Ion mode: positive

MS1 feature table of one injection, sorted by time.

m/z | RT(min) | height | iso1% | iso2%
482.043 | 3.83 | 2.9e4 | - | -
249.201 | 3.83 | 1.8e4 | 30 | -
485.784 | 3.83 | 1.7e4 | - | -
844.252 | 3.83 | 1.6e4 | - | -
636.378 | 3.83 | 1.3e4 | 91 | -
956.539 | 3.83 | 1.2e4 | 96 | -
387.138 | 3.83 | 1.2e4 | - | -
844.051 | 3.83 | 1.2e4 | - | -
488.530 | 3.83 | 1.2e4 | 39 | -
488.778 | 3.83 | 1.0e4 | - | -
501.544 | 3.83 | 8.8e3 | - | -
503.035 | 3.83 | 8.7e3 | - | -
758.568 | 3.83 | 1.4e4 | - | -
81.520 | 3.83 | 1.3e4 | - | -
656.731 | 3.84 | 1.2e5 | 103 | -
497.056 | 3.84 | 8.2e4 | 51 | -
497.306 | 3.84 | 7.8e4 | - | -
973.599 | 3.84 | 7.2e4 | 94 | -
495.819 | 3.84 | 6.7e4 | 54 | -
496.070 | 3.84 | 6.3e4 | - | -
976.078 | 3.84 | 4.1e4 | 91 | -
498.298 | 3.84 | 4.0e4 | - | -
492.799 | 3.84 | 3.5e4 | 49 | -
491.564 | 3.84 | 3.4e4 | 46 | -
498.547 | 3.84 | 3.4e4 | - | -
491.814 | 3.84 | 3.3e4 | - | -
493.052 | 3.84 | 3.1e4 | - | -
496.794 | 3.84 | 1.8e4 | - | -
978.557 | 3.84 | 1.4e4 | 91 | -
496.571 | 3.84 | 1.4e4 | - | -
497.807 | 3.84 | 1.3e4 | - | -
255.942 | 3.84 | 1.3e4 | - | -
651.391 | 3.84 | 1.2e4 | - | -
638.052 | 3.84 | 1.1e4 | 85 | -
512.802 | 3.84 | 1.1e4 | - | -
499.783 | 3.84 | 1.1e4 | - | -
492.531 | 3.84 | 9.0e3 | - | -
658.389 | 3.84 | 3.7e4 | - | -
649.404 | 3.84 | 2.5e4 | 124 | -
499.536 | 3.84 | 1.3e4 | 43 | -
512.546 | 3.84 | 1.2e4 | - | -
498.033 | 3.84 | 1.2e4 | - | -
671.408 | 3.85 | 1.1e5 | 93 | -
508.060 | 3.85 | 1.0e5 | 55 | -
507.076 | 3.85 | 7.9e4 | - | -
998.090 | 3.85 | 3.9e4 | 100 | -
504.058 | 3.85 | 3.4e4 | 43 | -
508.815 | 3.85 | 1.9e4 | - | -
507.800 | 3.85 | 1.7e4 | - | -
507.578 | 3.85 | 1.6e4 | - | -
523.808 | 3.85 | 1.5e4 | - | -
523.560 | 3.85 | 1.2e4 | 63 | -
503.540 | 3.85 | 1.2e4 | - | -
503.319 | 3.85 | 9.8e3 | - | -
508.318 | 3.85 | 9.4e4 | - | -
506.824 | 3.85 | 7.8e4 | 58 | -
502.568 | 3.85 | 3.9e4 | 49 | -
503.806 | 3.85 | 3.9e4 | 53 | -
502.822 | 3.85 | 3.7e4 | - | -
664.082 | 3.85 | 2.5e4 | 116 | -
509.037 | 3.85 | 1.6e4 | - | -
510.542 | 3.85 | 1.5e4 | 47 | -
510.792 | 3.85 | 1.5e4 | - | -
525.044 | 3.85 | 1.2e4 | - | -
665.728 | 3.85 | 1.1e4 | 101 | -
652.727 | 3.85 | 8.9e3 | 96 | -
995.608 | 3.86 | 5.0e4 | 128 | -
514.815 | 3.86 | 3.4e4 | 67 | -
519.824 | 3.86 | 2.4e4 | - | -
518.807 | 3.86 | 1.8e4 | - | -
521.055 | 3.86 | 9.8e3 | - | -
519.319 | 3.86 | 1.2e5 | - | -
519.068 | 3.86 | 1.2e5 | 56 | -
518.082 | 3.86 | 1.1e5 | - | -
686.085 | 3.86 | 1.1e5 | 103 | -
517.836 | 3.86 | 1.0e5 | 59 | -
513.830 | 3.86 | 4.9e4 | - | -
513.576 | 3.86 | 4.3e4 | 47 | -
515.066 | 3.86 | 3.8e4 | - | -
687.740 | 3.86 | 3.1e4 | - | -
520.812 | 3.86 | 3.0e4 | - | -
518.584 | 3.86 | 2.4e4 | - | -
678.754 | 3.86 | 2.3e4 | 101 | -
688.406 | 3.86 | 1.9e4 | - | -
518.797 | 3.86 | 1.8e4 | - | -
534.563 | 3.86 | 1.5e4 | 57 | -
520.046 | 3.86 | 1.4e4 | - | -
534.819 | 3.86 | 1.4e4 | - | -
536.056 | 3.86 | 1.3e4 | - | -
514.546 | 3.86 | 1.2e4 | - | -
680.746 | 3.86 | 1.0e4 | - | -
691.404 | 3.86 | 9.3e3 | 102 | -
866.871 | 3.86 | 9.0e3 | - | -
667.738 | 3.86 | 8.5e3 | - | -
521.550 | 3.87 | 1.7e4 | 55 | -
535.806 | 3.87 | 1.6e4 | - | -
521.798 | 3.87 | 1.5e4 | - | -
689.392 | 3.87 | 1.0e4 | 80 | -
530.076 | 3.87 | 1.3e5 | 59 | -
529.092 | 3.87 | 1.3e5 | - | -
528.838 | 3.87 | 1.2e5 | 61 | -
700.763 | 3.87 | 1.0e5 | 99 | -
524.834 | 3.87 | 4.8e4 | - | -
524.583 | 3.87 | 4.1e4 | 61 | -
525.821 | 3.87 | 3.9e4 | 58 | -
526.072 | 3.87 | 3.6e4 | - | -
529.591 | 3.87 | 2.9e4 | - | -
530.826 | 3.87 | 2.6e4 | - | -
693.435 | 3.87 | 2.1e4 | 112 | -
545.574 | 3.87 | 1.8e4 | - | -
545.823 | 3.87 | 1.7e4 | - | -
516.314 | 3.87 | 1.7e4 | - | -
547.057 | 3.87 | 1.5e4 | - | -
531.052 | 3.87 | 1.5e4 | - | -
695.419 | 3.87 | 1.1e4 | - | -
525.549 | 3.87 | 1.1e4 | - | -
700.440 | 3.87 | 9.9e3 | - | -
531.317 | 3.88 | 6.4e4 | 50 | -
531.572 | 3.88 | 5.7e4 | - | -
532.552 | 3.88 | 1.8e4 | 56 | -
529.807 | 3.88 | 1.7e4 | - | -
532.803 | 3.88 | 1.5e4 | 36 | -
694.111 | 3.88 | 1.4e4 | - | -
546.068 | 3.88 | 9.2e3 | - | -
704.059 | 3.88 | 8.6e3 | 111 | -
541.834 | 3.88 | 3.4e4 | - | -
708.442 | 3.88 | 2.0e4 | 78 | -
527.069 | 3.88 | 1.3e4 | - | -
536.554 | 3.88 | 1.1e4 | - | -
536.338 | 3.88 | 9.0e3 | - | -
546.317 | 3.88 | 9.0e3 | - | -
713.780 | 3.89 | 1.3e5 | 113 | -
715.432 | 3.89 | 9.0e4 | 102 | -
542.576 | 3.89 | 7.2e4 | - | -
542.327 | 3.89 | 6.8e4 | 60 | -
535.839 | 3.89 | 4.9e4 | - | -
535.588 | 3.89 | 4.6e4 | 63 | -
536.827 | 3.89 | 3.9e4 | 58 | -
537.077 | 3.89 | 3.9e4 | - | -
540.597 | 3.89 | 3.5e4 | - | -
717.090 | 3.89 | 2.8e4 | 107 | -
556.825 | 3.89 | 2.1e4 | 53 | -
540.823 | 3.89 | 1.9e4 | - | -
542.058 | 3.89 | 1.5e4 | - | -
543.074 | 3.89 | 1.4e4 | - | -
719.066 | 3.89 | 1.1e4 | - | -
543.812 | 3.89 | 2.0e4 | - | -
543.564 | 3.89 | 1.9e4 | 51 | -
556.574 | 3.89 | 1.9e4 | - | -
547.562 | 3.89 | 1.0e4 | - | -
156.040 | 3.89 | 1.0e4 | - | -
728.456 | 3.90 | 1.2e5 | 110 | -
553.584 | 3.90 | 8.9e4 | - | -
730.108 | 3.90 | 8.7e4 | 117 | -
553.335 | 3.90 | 8.2e4 | 58 | -
546.846 | 3.90 | 5.7e4 | - | -
546.597 | 3.90 | 5.1e4 | 63 | -
551.603 | 3.90 | 4.4e4 | - | -
548.086 | 3.90 | 4.2e4 | 35 | -
552.842 | 3.90 | 4.0e4 | - | -
547.832 | 3.90 | 3.8e4 | 68 | -
731.764 | 3.90 | 2.7e4 | 109 | -
554.569 | 3.90 | 2.5e4 | 58 | -
554.818 | 3.90 | 2.4e4 | 35 | -
567.586 | 3.90 | 2.2e4 | 64 | -
538.330 | 3.90 | 2.1e4 | - | -
567.838 | 3.90 | 2.0e4 | - | -
553.067 | 3.90 | 1.9e4 | - | -
554.082 | 3.90 | 1.8e4 | - | -
722.782 | 3.90 | 1.7e4 | 33 | 43
723.448 | 3.90 | 1.6e4 | - | -
547.348 | 3.90 | 1.4e4 | - | -
569.323 | 3.90 | 1.3e4 | - | -
538.579 | 3.90 | 1.2e4 | - | -
733.412 | 3.90 | 1.1e4 | - | -
556.073 | 3.90 | 9.9e3 | - | -
272.936 | 3.90 | 9.5e3 | - | -
534.074 | 3.90 | 9.2e3 | - | -
554.319 | 3.90 | 8.5e3 | - | -
743.132 | 3.91 | 1.2e5 | 119 | -
744.784 | 3.91 | 8.8e4 | 110 | -
557.849 | 3.91 | 6.0e4 | - | -
563.848 | 3.91 | 5.5e4 | - | -
562.614 | 3.91 | 5.1e4 | - | -
557.599 | 3.91 | 4.7e4 | 71 | -
559.087 | 3.91 | 4.5e4 | - | -
558.836 | 3.91 | 4.3e4 | 68 | -
578.841 | 3.91 | 2.4e4 | - | -
578.592 | 3.91 | 2.2e4 | - | -
747.107 | 3.91 | 1.8e4 | - | -
549.587 | 3.91 | 1.6e4 | - | -
568.327 | 3.91 | 1.5e4 | - | -
580.331 | 3.91 | 1.4e4 | - | -
737.454 | 3.91 | 1.4e4 | 152 | -
738.138 | 3.91 | 1.1e4 | - | -
559.590 | 3.91 | 1.1e4 | - | -
750.444 | 3.91 | 9.7e3 | - | -
748.085 | 3.91 | 9.7e3 | 118 | -
564.840 | 3.91 | 6.0e4 | - | -
746.772 | 3.91 | 3.3e4 | - | -
565.827 | 3.91 | 2.6e4 | - | -
565.574 | 3.91 | 2.6e4 | 68 | -
401.357 | 3.91 | 1.5e4 | - | -
565.326 | 3.91 | 1.1e4 | - | -
757.807 | 3.92 | 1.1e5 | 124 | -
575.345 | 3.92 | 9.5e4 | - | -
759.462 | 3.92 | 8.5e4 | 111 | -
573.617 | 3.92 | 6.5e4 | - | -
574.853 | 3.92 | 5.8e4 | - | -
568.610 | 3.92 | 5.0e4 | 77 | -
570.094 | 3.92 | 4.6e4 | - | -
569.844 | 3.92 | 4.3e4 | 72 | -
560.344 | 3.92 | 3.1e4 | - | -
589.847 | 3.92 | 2.8e4 | - | -
576.096 | 3.92 | 2.5e4 | - | -
569.576 | 3.92 | 1.3e4 | - | -
569.359 | 3.92 | 1.3e4 | - | -
752.128 | 3.92 | 1.1e4 | - | -
752.809 | 3.92 | 1.1e4 | - | -
463.871 | 3.92 | 9.6e3 | - | -
575.598 | 3.93 | 1.1e5 | - | -
568.859 | 3.93 | 6.4e4 | - | -
576.832 | 3.93 | 3.2e4 | - | -
576.581 | 3.93 | 3.0e4 | 71 | -
571.345 | 3.93 | 3.0e4 | - | -
761.115 | 3.93 | 2.9e4 | 107 | -
589.600 | 3.93 | 2.4e4 | 65 | -
762.767 | 3.93 | 1.1e4 | 128 | -
578.081 | 3.93 | 1.1e4 | - | -
576.330 | 3.93 | 9.6e3 | - | -
577.333 | 3.93 | 9.0e3 | - | -
772.483 | 3.93 | 1.2e5 | 115 | -
586.354 | 3.93 | 1.0e5 | 70 | -
774.133 | 3.93 | 8.4e4 | 112 | -
584.623 | 3.93 | 7.7e4 | - | -
585.860 | 3.93 | 6.8e4 | - | -
579.612 | 3.93 | 5.7e4 | 72 | -
581.104 | 3.93 | 4.6e4 | - | -
580.851 | 3.93 | 4.4e4 | 80 | -
584.869 | 3.93 | 2.5e4 | - | -
600.851 | 3.93 | 2.5e4 | - | -
571.600 | 3.93 | 2.0e4 | - | -
580.367 | 3.93 | 1.7e4 | - | -
601.101 | 3.93 | 1.6e4 | - | -
580.583 | 3.93 | 1.3e4 | - | -
471.889 | 3.93 | 8.9e3 | - | -
588.835 | 3.93 | 8.6e3 | - | -
586.604 | 3.94 | 1.2e5 | - | -
587.839 | 3.94 | 3.0e4 | - | -
775.786 | 3.94 | 3.0e4 | 113 | -
587.588 | 3.94 | 2.8e4 | 58 | -
590.342 | 3.94 | 1.7e4 | - | -
777.437 | 3.94 | 1.7e4 | 95 | -
591.589 | 3.94 | 1.6e4 | - | -
589.092 | 3.94 | 1.4e4 | - | -
471.686 | 3.94 | 1.3e4 | - | -
567.094 | 3.94 | 1.3e4 | - | -
767.142 | 3.94 | 1.2e4 | - | -
587.338 | 3.94 | 1.2e4 | - | -
473.679 | 3.94 | 1.1e4 | - | -
782.166 | 3.94 | 9.9e3 | - | -
787.157 | 3.94 | 1.3e5 | 120 | -
788.811 | 3.94 | 1.0e5 | 104 | -
590.873 | 3.94 | 8.9e4 | - | -
595.630 | 3.94 | 8.9e4 | - | -
591.858 | 3.94 | 5.1e4 | 71 | -
592.109 | 3.94 | 4.9e4 | 54 | -
591.122 | 3.94 | 4.5e4 | - | -
582.357 | 3.94 | 4.2e4 | - | -
598.107 | 3.94 | 3.1e4 | - | -
481.485 | 3.94 | 2.7e4 | - | -
613.103 | 3.94 | 2.5e4 | 62 | -
792.446 | 3.94 | 2.4e4 | 72 | -
582.608 | 3.94 | 2.2e4 | - | -
480.696 | 3.94 | 2.0e4 | - | -
781.818 | 3.94 | 1.5e4 | - | -
478.080 | 3.94 | 1.3e4 | - | -
477.299 | 3.94 | 1.3e4 | - | -
796.118 | 3.94 | 1.3e4 | - | -
477.495 | 3.94 | 9.3e3 | - | -
596.867 | 3.95 | 7.4e4 | - | -
598.848 | 3.95 | 3.7e4 | 41 | -
598.598 | 3.95 | 3.6e4 | 62 | -
790.467 | 3.95 | 3.5e4 | 119 | -
612.353 | 3.95 | 2.1e4 | - | -
480.497 | 3.95 | 2.1e4 | - | -
481.693 | 3.95 | 2.0e4 | - | -
601.344 | 3.95 | 2.0e4 | - | -
602.599 | 3.95 | 1.8e4 | - | -
482.484 | 3.95 | 1.7e4 | - | -
598.347 | 3.95 | 1.6e4 | - | -
577.851 | 3.95 | 1.5e4 | - | -
796.831 | 3.95 | 1.4e4 | - | -
606.635 | 3.95 | 1.1e5 | - | -
601.877 | 3.95 | 1.1e5 | - | -
803.487 | 3.95 | 1.0e5 | 114 | -
607.875 | 3.95 | 9.2e4 | - | -
601.625 | 3.95 | 6.6e4 | 82 | -
489.503 | 3.95 | 4.1e4 | - | -
489.302 | 3.95 | 3.8e4 | - | -
805.142 | 3.95 | 3.7e4 | 124 | -
603.371 | 3.95 | 3.7e4 | - | -
490.296 | 3.95 | 3.7e4 | - | -
593.362 | 3.95 | 3.6e4 | - | -
485.899 | 3.95 | 2.7e4 | - | -
593.613 | 3.95 | 2.5e4 | - | -
489.705 | 3.95 | 2.3e4 | - | -
806.791 | 3.95 | 2.2e4 | 146 | -
490.699 | 3.95 | 2.1e4 | - | -
602.378 | 3.95 | 2.1e4 | - | -
489.097 | 3.95 | 1.7e4 | - | -
486.302 | 3.95 | 1.6e4 | - | -
610.353 | 3.95 | 1.3e4 | - | -
758.569 | 3.95 | 1.3e4 | 55 | -
485.691 | 3.95 | 1.2e4 | - | -
485.112 | 3.95 | 1.2e4 | - | -
594.341 | 3.95 | 9.1e3 | - | -
809.474 | 3.95 | 8.9e3 | - | -
603.117 | 3.96 | 5.6e4 | 46 | -
609.854 | 3.96 | 4.5e4 | - | -
609.602 | 3.96 | 3.7e4 | 66 | -
499.502 | 3.96 | 3.1e4 | - | -
486.102 | 3.96 | 2.8e4 | - | -
622.616 | 3.96 | 2.8e4 | 66 | -
497.121 | 3.96 | 2.4e4 | - | -
490.079 | 3.96 | 1.9e4 | - | -
498.712 | 3.96 | 1.7e4 | - | -
609.351 | 3.96 | 1.6e4 | - | -
619.374 | 3.96 | 1.3e5 | - | -
617.644 | 3.96 | 1.2e5 | - | -
618.882 | 3.96 | 1.1e5 | - | -
818.160 | 3.96 | 1.0e5 | 121 | -
612.636 | 3.96 | 8.0e4 | - | -
498.310 | 3.96 | 6.8e4 | - | -
498.110 | 3.96 | 6.0e4 | - | -
499.306 | 3.96 | 5.5e4 | - | -
499.101 | 3.96 | 5.2e4 | - | -
498.511 | 3.96 | 4.4e4 | - | -
494.703 | 3.96 | 4.2e4 | - | -
617.888 | 3.96 | 3.8e4 | - | -
821.465 | 3.96 | 3.7e4 | 105 | -
497.323 | 3.96 | 3.6e4 | - | -
633.874 | 3.96 | 3.4e4 | - | -
604.622 | 3.96 | 3.3e4 | - | -
633.619 | 3.96 | 3.0e4 | - | -
495.108 | 3.96 | 2.8e4 | - | -
493.917 | 3.96 | 2.6e4 | - | -
498.885 | 3.96 | 2.6e4 | - | -
623.360 | 3.96 | 2.5e4 | - | -
495.697 | 3.96 | 2.4e4 | - | -
493.716 | 3.96 | 2.2e4 | - | -
497.900 | 3.96 | 2.1e4 | - | -
817.842 | 3.96 | 2.1e4 | - | -
497.522 | 3.96 | 2.0e4 | - | -
611.351 | 3.96 | 1.6e4 | - | -
499.884 | 3.96 | 1.5e4 | - | -
494.117 | 3.96 | 1.4e4 | - | -
615.857 | 3.96 | 1.2e4 | 101 | -
823.483 | 3.96 | 1.2e4 | 74 | -
491.078 | 3.96 | 1.1e4 | - | -
605.351 | 3.96 | 1.0e4 | - | -
272.933 | 3.96 | 9.6e3 | - | -
507.119 | 3.97 | 1.2e5 | - | -
505.930 | 3.97 | 4.5e4 | - | -
620.609 | 3.97 | 4.4e4 | 61 | -
494.909 | 3.97 | 4.3e4 | - | -
620.859 | 3.97 | 4.1e4 | 44 | -
819.818 | 3.97 | 3.9e4 | 131 | -
631.131 | 3.97 | 3.8e4 | - | -
503.912 | 3.97 | 3.5e4 | - | -
614.372 | 3.97 | 2.7e4 | - | -
507.691 | 3.97 | 2.6e4 | - | -
500.289 | 3.97 | 2.6e4 | - | -
495.903 | 3.97 | 2.3e4 | - | -
825.846 | 3.97 | 1.9e4 | - | -
620.359 | 3.97 | 1.9e4 | - | -
624.611 | 3.97 | 1.8e4 | - | -
621.358 | 3.97 | 1.5e4 | 122 | -
519.310 | 3.97 | 1.5e4 | - | -
509.494 | 3.97 | 1.3e4 | - | -
628.652 | 3.97 | 1.3e5 | - | -
506.916 | 3.97 | 1.1e5 | - | -
629.890 | 3.97 | 1.1e5 | - | -
832.837 | 3.97 | 1.1e5 | 136 | -
623.892 | 3.97 | 1.1e5 | - | -
623.639 | 3.97 | 7.9e4 | 78 | -
625.129 | 3.97 | 6.5e4 | - | -
507.313 | 3.97 | 6.4e4 | - | -
503.713 | 3.97 | 6.1e4 | - | -
615.375 | 3.97 | 5.7e4 | - | -
506.124 | 3.97 | 5.7e4 | - | -
834.491 | 3.97 | 5.1e4 | 113 | -
631.865 | 3.97 | 4.9e4 | - | -
836.136 | 3.97 | 4.8e4 | 112 | -
631.616 | 3.97 | 4.4e4 | 75 | -
502.722 | 3.97 | 4.2e4 | - | -
506.327 | 3.97 | 3.7e4 | - | -
615.627 | 3.97 | 3.7e4 | - | -
502.522 | 3.97 | 3.2e4 | - | -
507.515 | 3.97 | 3.1e4 | - | -
